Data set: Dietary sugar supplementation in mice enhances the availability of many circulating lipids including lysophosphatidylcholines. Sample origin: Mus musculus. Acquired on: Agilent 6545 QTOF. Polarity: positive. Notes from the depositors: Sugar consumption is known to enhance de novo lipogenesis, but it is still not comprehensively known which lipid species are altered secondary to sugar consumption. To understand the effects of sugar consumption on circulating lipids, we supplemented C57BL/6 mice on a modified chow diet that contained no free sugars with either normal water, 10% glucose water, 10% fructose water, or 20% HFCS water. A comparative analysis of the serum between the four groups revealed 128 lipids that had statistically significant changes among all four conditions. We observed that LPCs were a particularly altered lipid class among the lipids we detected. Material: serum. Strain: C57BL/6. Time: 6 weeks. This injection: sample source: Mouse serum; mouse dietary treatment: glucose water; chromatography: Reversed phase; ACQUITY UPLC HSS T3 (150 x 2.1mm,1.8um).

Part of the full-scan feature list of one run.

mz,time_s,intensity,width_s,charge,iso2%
564.6,514,3.0e2,8,-,-
892.5,515,3.4e2,3,-,-
257.3,515,4.5e2,19,-,-
408.3,516,2.8e2,3,-,-
660.7,517,4.2e2,14,-,-
645.5,518,4.8e2,8,-,-
716.4,518,4.1e2,11,-,-
646.0,518,3.7e2,4,-,-
632.8,520,3.2e2,10,-,-
836.7,522,3.9e2,14,-,-
904.7,523,4.2e2,12,-,-
265.3,523,3.6e2,9,-,-
623.5,523,8.1e2,6,-,-
624.0,524,4.6e2,7,-,-
484.4,524,3.2e2,5,-,-
616.5,525,3.2e2,9,-,-
236.9,525,2.6e2,3,-,-
748.8,526,6.9e2,8,-,-
660.8,526,4.0e2,5,-,-
892.5,526,3.3e2,9,-,-
564.6,526,3.2e2,5,-,-
610.8,526,2.6e2,5,-,-
1166.7,526,3.6e2,32,-,-
399.4,526,2.7e2,6,-,-
214.9,527,3.5e2,7,-,-
601.9,529,3.8e2,5,-,-
632.8,529,2.9e2,5,-,-
601.4,530,5.6e2,9,-,-
326.3,531,1.5e3,7,1,-
398.4,531,7.6e2,19,-,-
572.4,531,3.7e2,20,-,-
410.4,534,4.6e2,6,-,-
579.4,535,6.6e2,8,-,-
257.3,535,3.4e2,25,-,-
748.8,535,6.7e2,4,-,-
408.3,536,1.3e3,7,-,-
228.2,536,1.0e3,7,-,-
424.3,536,4.7e2,4,-,-
660.8,536,4.1e2,18,-,-
610.8,536,3.3e2,11,-,-
487.4,536,6.8e2,7,-,-
250.2,537,3.1e2,4,-,-
193.2,537,4.3e2,7,-,-
726.8,538,3.8e2,24,-,-
484.4,538,3.3e2,11,-,-
458.4,538,5.0e2,5,-,-
557.9,538,3.9e2,4,-,-
748.8,540,6.5e2,8,-,-
557.4,540,5.7e2,6,-,-
412.9,540,5.0e2,56,-,-
716.4,540,3.6e2,22,-,-
219.2,541,3.0e2,3,-,-
632.8,541,3.2e2,6,-,-
597.4,542,5.1e2,5,-,-
214.9,543,3.4e2,13,-,-
864.5,543,2.6e2,7,-,-
572.4,543,3.3e2,4,-,-
236.9,543,3.2e2,5,-,-
1144.7,544,4.3e2,41,-,-
574.4,545,9.6e2,7,1,-
535.4,545,5.1e2,9,-,-
1034.7,545,3.2e2,4,-,-
892.5,546,3.2e2,17,-,-
535.9,546,3.0e2,4,-,-
529.4,547,5.9e2,8,1,-
632.8,547,3.8e2,3,-,-
456.8,547,2.7e2,8,-,-
513.4,549,3.8e2,6,-,-
748.8,550,5.9e2,3,-,-
1012.7,550,3.6e2,18,-,-
962.7,551,4.5e2,16,-,-
632.8,551,3.3e2,7,-,-
236.9,552,3.3e2,5,-,-
678.5,554,3.4e2,3,-,-
490.4,555,3.2e2,5,-,-
491.4,557,3.1e2,4,-,-
528.4,558,3.5e2,6,-,-
1166.7,559,3.1e2,14,-,-
257.3,560,3.6e2,13,-,-
858.7,560,2.7e2,10,-,-
792.8,560,7.2e2,18,-,-
265.3,562,3.3e2,6,-,-
726.8,563,4.4e2,14,-,-
528.4,563,2.6e2,5,-,-
892.5,565,3.3e2,5,-,-
716.4,565,3.1e2,22,-,-
610.8,566,3.9e2,7,-,-
244.2,566,3.2e2,6,-,-
430.4,567,1.1e3,7,1,-
484.4,568,3.7e2,12,-,-
487.4,568,9.5e2,7,-,-
250.2,568,7.4e2,7,-,-
226.2,568,4.2e2,6,-,-
678.5,568,3.7e2,3,-,-
221.2,569,6.7e2,6,-,-
175.1,569,4.5e2,5,-,-
431.4,569,3.6e2,5,-,-
704.5,569,3.3e2,9,-,-
228.2,569,1.3e3,7,-,-
198.2,569,6.0e2,5,-,-
453.2,569,5.9e2,7,-,-
193.2,569,4.2e2,6,-,-
456.8,569,3.6e2,11,-,-
424.3,570,6.5e2,6,-,-
409.3,571,5.1e2,5,-,-
211.2,571,4.3e2,3,-,-
876.7,571,3.0e2,3,-,-
748.8,571,6.9e2,7,-,-
892.5,571,3.0e2,3,-,-
540.3,572,6.7e2,6,-,-
554.3,572,4.4e2,5,-,-
214.9,572,3.2e2,20,-,-
632.8,573,3.0e2,7,-,-
748.8,574,6.0e2,4,-,-
724.4,576,6.0e2,6,-,-
1012.7,576,4.2e2,31,-,-
726.8,576,3.2e2,5,-,-
738.5,576,3.0e2,2,-,-
1166.7,576,2.7e2,12,-,-
572.4,577,4.2e2,11,-,-
832.6,577,3.3e2,3,-,-
704.5,577,3.7e2,18,-,-
748.8,578,5.9e2,7,-,-
456.8,578,3.8e2,12,-,-
632.8,578,3.5e2,4,-,-
610.8,579,4.1e2,7,-,-
257.3,580,3.7e2,7,-,-
519.4,583,5.0e2,14,-,-
528.4,584,3.7e2,9,-,-
682.7,584,3.5e2,9,-,-
1122.7,584,2.7e2,4,-,-
726.8,584,2.6e2,7,-,-
1020.8,585,4.0e2,10,-,-
448.4,585,3.7e2,3,-,-
748.8,585,6.5e2,6,-,-
848.5,586,4.1e2,56,-,-
788.6,586,3.3e2,6,-,-
453.3,586,2.9e2,4,-,-
540.3,587,5.0e2,6,-,-
214.9,588,3.2e2,5,-,-
760.5,588,3.7e2,22,-,-
236.9,588,2.8e2,4,-,-
654.3,589,1.5e3,6,1,-
724.4,589,1.4e3,6,1,-
738.4,590,1.1e3,6,1,-
659.3,590,6.5e2,5,-,-
655.3,590,6.2e2,5,-,-
637.3,590,5.0e2,8,-,-
641.5,590,4.9e2,7,-,-
836.8,590,4.5e2,12,-,-
638.0,590,3.1e2,3,-,-
748.8,591,5.4e2,5,-,-
744.6,592,3.4e2,4,-,-
456.8,593,3.4e2,7,-,-
224.9,593,2.6e2,5,-,-
792.8,594,7.6e2,12,-,-
572.4,594,3.2e2,11,-,-
638.0,594,3.0e2,6,-,-
748.8,595,5.3e2,4,-,-
858.7,595,2.9e2,3,-,-
412.9,596,4.4e2,18,-,-
637.5,596,4.2e2,8,-,-
659.5,598,5.1e2,26,-,-
298.3,598,3.0e2,4,-,-
408.3,599,2.8e2,3,-,-
283.3,600,1.6e3,15,-,-
484.4,601,2.9e2,5,-,-
792.8,602,5.6e2,3,-,-
748.8,602,5.5e2,8,-,-
704.5,602,3.9e2,8,-,-
615.5,603,5.0e2,22,-,-
236.9,603,2.8e2,3,-,-
638.0,603,3.1e2,4,-,-
660.0,605,3.5e2,4,-,-
792.7,606,6.0e2,4,-,-
682.0,606,3.1e2,10,-,-
528.4,607,3.7e2,6,-,-
760.5,608,4.5e2,85,-,-
616.0,608,3.7e2,4,-,-
791.6,608,3.3e2,5,-,-
593.4,608,4.5e2,15,-,-
725.5,608,3.1e2,5,-,-
440.4,608,2.7e2,3,-,-
892.5,609,2.8e2,7,-,-
880.7,609,2.8e2,3,-,-
563.6,610,6.3e2,13,-,-
656.5,610,3.1e2,3,-,-
431.3,611,1.2e3,3,-,-
848.5,611,4.3e2,22,-,-
453.3,611,3.8e2,2,-,-
458.4,611,7.8e2,7,-,-
792.8,611,7.3e2,5,-,-
409.3,611,5.6e2,9,-,-
257.2,611,4.8e2,9,-,-
548.9,612,3.9e2,15,-,-
748.8,612,6.3e2,6,-,-
326.3,613,3.6e2,6,-,-
280.3,613,1.7e3,10,1,-
770.8,613,1.0e3,3,-,-
302.2,613,6.9e2,8,-,-
